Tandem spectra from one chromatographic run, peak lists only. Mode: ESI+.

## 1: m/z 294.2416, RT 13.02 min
strong (>30%): 294.2405 277.2161
medium (5-30%): 276.2314 259.2055 241.1951 196.1694 179.1429 170.1176 161.1323 151.1117
weak (<5%): 249.2207 231.2110 175.1478 165.1276 163.1118 156.1022 154.1228 149.1321 147.1165 145.1011 135.1165 133.1011 121.1007 109.1008 107.0851 99.0802 95.0853

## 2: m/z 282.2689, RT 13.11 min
strong (>30%): 265.2284 247.2177
medium (5-30%): 264.2703

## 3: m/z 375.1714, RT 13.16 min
strong (>30%): 375.1715 319.1087
medium (5-30%): 263.0463

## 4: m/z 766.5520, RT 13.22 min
strong (>30%): 431.2335 375.1714
medium (5-30%): 487.2964
weak (<5%): 319.1082

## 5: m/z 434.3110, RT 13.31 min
strong (>30%): 417.2479 416.3020 200.1792 171.1553
medium (5-30%): 418.4007 399.3357 398.3441 389.4119 378.2179 377.2120 376.3790 374.3220 353.3334 347.2505 335.2361 322.8925 322.1606 320.9681 320.1720 277.0968 263.1674 233.0292 210.9042 209.0143 185.0547
weak (<5%): 375.3350 328.2968 245.0431

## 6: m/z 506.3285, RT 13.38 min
strong (>30%): 433.2400 377.1776 376.1748
medium (5-30%): 489.3035 432.2365 375.1713 321.1152 320.1122 128.9528

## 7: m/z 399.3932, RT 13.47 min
strong (>30%): 299.1061
medium (5-30%): 200.1271 198.9900

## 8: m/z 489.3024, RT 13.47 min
strong (>30%): 433.2401 377.1777 376.1747
medium (5-30%): 432.2364 375.1709 321.1157 320.1129

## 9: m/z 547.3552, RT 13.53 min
strong (>30%): 487.2831
medium (5-30%): 538.4251 530.3910 529.2776 489.4307 488.4865
weak (<5%): 525.5778 249.9550

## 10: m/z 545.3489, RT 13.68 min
strong (>30%): 527.3089 515.5392 486.2792 262.1924 250.0513
medium (5-30%): 490.8341 488.1144 487.3568 473.3994 445.4482 443.3537 437.4331 431.4486 412.2595 379.7531 363.3736 355.3995 343.3051 320.3057 307.2998 253.1945 227.0203 203.1668 198.1682

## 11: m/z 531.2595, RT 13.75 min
strong (>30%): 514.4375 513.4901 512.5405
medium (5-30%): 523.4524 521.8034 499.3558 495.3276 488.3430 486.8564 475.2025 473.3271 471.4537 468.4764 458.4581 441.3148 438.4299 437.5084 429.3319 413.2739 359.2280 353.3990 344.2950 341.3648 310.1547 211.1615 195.0124 184.0027 181.0899

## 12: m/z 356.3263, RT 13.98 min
strong (>30%): 348.6578 320.2548 305.9362 269.2134 162.1565 149.0579 106.0385 99.8718

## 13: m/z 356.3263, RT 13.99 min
strong (>30%): 338.3624 320.3087 234.1989
medium (5-30%): 339.2576 321.2976 318.3902 314.2976 313.3582 300.1912 299.1526 298.2332 296.2992 290.0190 285.9995 285.2825 284.3326 279.1761 271.2704 238.2116 233.1424 227.2269 225.2659 212.1060 198.1628 197.1140 153.0122 150.1212 103.0330

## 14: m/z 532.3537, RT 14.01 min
strong (>30%): 488.2999 432.2369 376.1746 375.1714
medium (5-30%): 431.2333 195.0025
weak (<5%): 339.2876

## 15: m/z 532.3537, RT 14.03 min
strong (>30%): 488.3732
medium (5-30%): 487.3941 432.3194 431.3100

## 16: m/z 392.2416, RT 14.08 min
strong (>30%): 392.2439 308.1861
medium (5-30%): 307.1838 306.1805
weak (<5%): 374.2408

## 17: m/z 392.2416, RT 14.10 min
strong (>30%): 374.2646 308.1813 307.1798
medium (5-30%): 309.1501 306.1663 290.1639

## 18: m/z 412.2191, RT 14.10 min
strong (>30%): 356.1578 355.1501
medium (5-30%): 412.2201 313.1521 257.0894
weak (<5%): 298.0798

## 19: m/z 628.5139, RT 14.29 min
strong (>30%): 516.4869
medium (5-30%): 543.4436 517.5374 515.4935 489.4385 474.4727

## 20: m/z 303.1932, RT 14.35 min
strong (>30%): 286.2701 285.2656 271.2068
medium (5-30%): 268.1776 261.1549 257.2374 247.1094 245.1727 243.2778 235.2113 233.1370 222.1619 219.1242 203.1761 189.1576 181.1380 177.0850 175.0957 153.1043 149.0571 139.0756
weak (<5%): 244.1102 229.2038 207.0268 201.2524

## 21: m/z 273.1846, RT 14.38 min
strong (>30%): 255.2040
medium (5-30%): 255.9096 245.2877 227.2775 217.2351 215.1132 213.1945 201.1807 187.0186 175.0915 173.0990 163.1016 161.1404 159.0134 148.9606
weak (<5%): 229.2551 199.8026 151.1575 145.0955 135.0401

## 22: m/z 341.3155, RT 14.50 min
strong (>30%): 318.2408 128.9534 105.0334
medium (5-30%): 324.9885 324.2299 278.1402 245.0944 221.0967 198.2106 185.0719 149.0606 135.0791 109.1000 97.1008

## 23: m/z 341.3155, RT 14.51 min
strong (>30%): 323.2588 296.3423
medium (5-30%): 324.2635 299.2598 287.2530 285.1179 281.2918 245.1078 223.1207 221.1641 183.2250
weak (<5%): 325.0414 306.1698 305.2625 282.2634 267.2604 247.0498 242.2670 193.8337 187.0723

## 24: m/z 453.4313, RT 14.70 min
strong (>30%): 228.1637 227.1899 226.1879
medium (5-30%): 435.4359 312.2559

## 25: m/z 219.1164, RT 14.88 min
strong (>30%): 201.1272 163.0652 149.1246 144.9778 135.0616 91.0371
medium (5-30%): 191.0791 183.1466 177.0659 176.1197 175.1866 173.0252 171.0313 164.0949 159.0034 157.1712 150.0535 147.0144 140.9924 137.1586 123.1308 105.0463 91.9389 89.0876 83.1109
weak (<5%): 96.9968

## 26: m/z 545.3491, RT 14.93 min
strong (>30%): 537.3854 528.3922 527.3316 485.0771 284.1989 282.1507 266.2284
medium (5-30%): 515.2432 510.3805 501.6801 501.0180 499.8974 489.3731 487.0397 468.4059 464.4243 461.4155 460.2206 421.4120 403.4851 353.3242 351.3730 318.3105 314.2505 279.0023 261.1954 245.2343 233.0444

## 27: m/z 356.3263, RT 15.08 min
strong (>30%): 320.2556
medium (5-30%): 271.1837

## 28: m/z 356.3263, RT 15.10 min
strong (>30%): 320.3163
medium (5-30%): 339.3923 338.3895 271.2199 227.0985
weak (<5%): 311.3025 299.1984

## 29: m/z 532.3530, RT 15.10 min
strong (>30%): 487.2966 431.2339 375.1715
medium (5-30%): 532.3537

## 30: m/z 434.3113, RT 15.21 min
strong (>30%): 417.3791 416.5045 321.1431
medium (5-30%): 425.4167 418.4050 399.3743 392.2574 379.3134 378.2598 377.3283 376.2513 374.1967 349.2988 346.0587 325.0935 322.9581 322.0858 318.3427 309.1675 280.2335 266.1600 262.0422 221.1491 210.9525 208.9302 207.1959 192.2324 190.9264

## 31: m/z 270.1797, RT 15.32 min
strong (>30%): 253.2459 252.2043
medium (5-30%): 242.2880 234.2539 211.1922 175.1318 151.1717

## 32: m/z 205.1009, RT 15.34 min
strong (>30%): 200.0625 187.1178 148.9865 121.1224
medium (5-30%): 201.0821 198.1162 188.1814 164.0128 162.9922 159.0980 151.0821 147.1806 145.0976 135.0952 123.0077 109.0722
weak (<5%): 133.0745 70.0823

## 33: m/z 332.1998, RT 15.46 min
strong (>30%): 315.3584 297.3507 296.3504 279.2885
medium (5-30%): 318.2543 304.3302 302.8645 300.2867 289.1495 286.2433 272.3097 261.2245 260.2946 258.0955 256.2399 254.8151 247.0052 240.0402 235.1609 232.1832 231.1880 219.1226 210.1520 193.1853 185.0545 177.1479 162.1662 150.1803

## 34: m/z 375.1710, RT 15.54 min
strong (>30%): 375.1717 319.1089
medium (5-30%): 263.0465 255.2318

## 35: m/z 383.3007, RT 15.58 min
strong (>30%): 365.2881 261.1292
medium (5-30%): 366.3257 347.3250 338.4075 337.3903 327.2652 325.2477 324.3305 323.2873 320.3320 309.3203 267.1879 243.1555 239.1700 227.0579 217.1456 195.2159 149.0835
weak (<5%): 341.3822 311.3445 285.2052 277.1820 245.2111 215.2014 201.2504 169.0235

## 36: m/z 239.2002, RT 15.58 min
strong (>30%): 239.1987 221.1893 193.1948 183.1379 137.1322 123.1167 113.0594 109.1009
medium (5-30%): 222.1942 204.1826 203.1795 182.1536 169.1221 165.1635 165.1273 163.1488 155.1065 151.1471 151.1115 141.0909 137.0959 127.0750 125.0959 123.0805 111.1169 109.0646 97.1007 95.0850

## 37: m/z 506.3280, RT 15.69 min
strong (>30%): 433.2401 377.1777 376.1748
medium (5-30%): 489.3023 432.2369 375.1716 321.1152 320.1105
weak (<5%): 128.9531

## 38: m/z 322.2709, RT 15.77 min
strong (>30%): 322.2684 305.2159 304.2938
medium (5-30%): 303.3083 287.3463 277.2685 238.2097 236.1880 219.2402 198.1093 123.0602
weak (<5%): 306.2152 290.2945 286.3321 269.2508

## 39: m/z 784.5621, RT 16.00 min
strong (>30%): 766.4464 728.5168 298.2004
medium (5-30%): 487.2834 431.2997 280.2257 263.1380
weak (<5%): 245.1859

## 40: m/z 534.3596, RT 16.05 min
strong (>30%): 489.3026 433.2402 432.2371 377.1777 376.1748
medium (5-30%): 534.3600 488.2999 375.1728 195.0027
weak (<5%): 320.1085

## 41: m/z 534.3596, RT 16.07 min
strong (>30%): 489.3497
medium (5-30%): 488.3218 433.2599 432.2896

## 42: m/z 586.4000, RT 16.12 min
strong (>30%): 569.5134 568.5808 545.0511 487.4377
medium (5-30%): 580.5662 571.5619 552.3406 543.4789 532.6285 528.5967 526.3452 525.2581 514.5670 512.3596 509.5353 503.5764 502.5333 501.3572 467.3773 466.5119 456.3424 447.5133 436.6602 407.4156 396.4619 392.4234 371.2056 128.9235

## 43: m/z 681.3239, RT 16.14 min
strong (>30%): 663.6854 195.0416
medium (5-30%): 664.9924 645.5428 640.4027 637.6093 636.9316 623.5781 621.2488 619.7729 609.8236 605.6469 604.2894 593.5714 589.5295 583.6042 569.6299 565.6460 531.4391 451.4299 428.5243 380.3560 315.1342 306.2476 295.3189 294.2322 292.3333 177.0795

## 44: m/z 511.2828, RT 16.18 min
strong (>30%): 502.9372 494.4091 493.4078 466.4949 453.4049 451.3764 280.2300 174.1101 156.0609
medium (5-30%): 475.2303 469.3713 465.3909 455.2660 454.3870 452.4651 437.4337 426.2703 423.5186 413.2465 410.4425 396.2173 395.3035 387.3511 379.3896 339.1992 311.2693 296.2356 228.2768

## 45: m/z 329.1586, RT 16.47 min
strong (>30%): 311.2334 272.9800 269.0348 253.0136
medium (5-30%): 284.2833 283.1820 268.1747 250.9819 245.1284 217.0385 213.0179 209.1436 207.0846 187.0667 170.1250 157.0282 149.1429
weak (<5%): 312.2945 301.3445 255.1937 219.1869 205.0732 174.9858 141.0201

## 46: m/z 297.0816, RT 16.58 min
strong (>30%): 281.0558 279.2054
medium (5-30%): 280.2038 262.2430 261.3187 219.0819

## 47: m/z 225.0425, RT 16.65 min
strong (>30%): 209.0305 207.1478
medium (5-30%): 211.0118 189.2031 183.0981 179.1275 165.1369 137.1346 125.0829 123.0576 112.9753 105.0738
weak (<5%): 167.1914 151.0471

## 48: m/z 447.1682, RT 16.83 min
strong (>30%): 430.9200 391.1060 335.1008
medium (5-30%): 429.3287 389.3591 307.1971 289.1951 279.1272 271.2409 259.1044 223.0491 215.1502 141.0725
weak (<5%): 411.3042 213.2378

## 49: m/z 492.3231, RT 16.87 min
strong (>30%): 475.2976
medium (5-30%): 474.3807 447.1653 380.2439 379.3455 195.0117
weak (<5%): 483.8718

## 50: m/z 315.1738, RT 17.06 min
strong (>30%): 116.9764
medium (5-30%): 297.1527 193.0524
weak (<5%): 195.0403

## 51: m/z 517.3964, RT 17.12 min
strong (>30%): 517.3966 431.3360
medium (5-30%): 461.3333 388.2810 363.2736 140.1067
weak (<5%): 487.3981 277.2127

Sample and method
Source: Homo sapiens
Mass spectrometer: LTQ Orbitrap Velos
Method: lipidomics, positive mode
Material: Calu-3 2B4 cells
Time: 18 hours
Treatment: mock infection
Data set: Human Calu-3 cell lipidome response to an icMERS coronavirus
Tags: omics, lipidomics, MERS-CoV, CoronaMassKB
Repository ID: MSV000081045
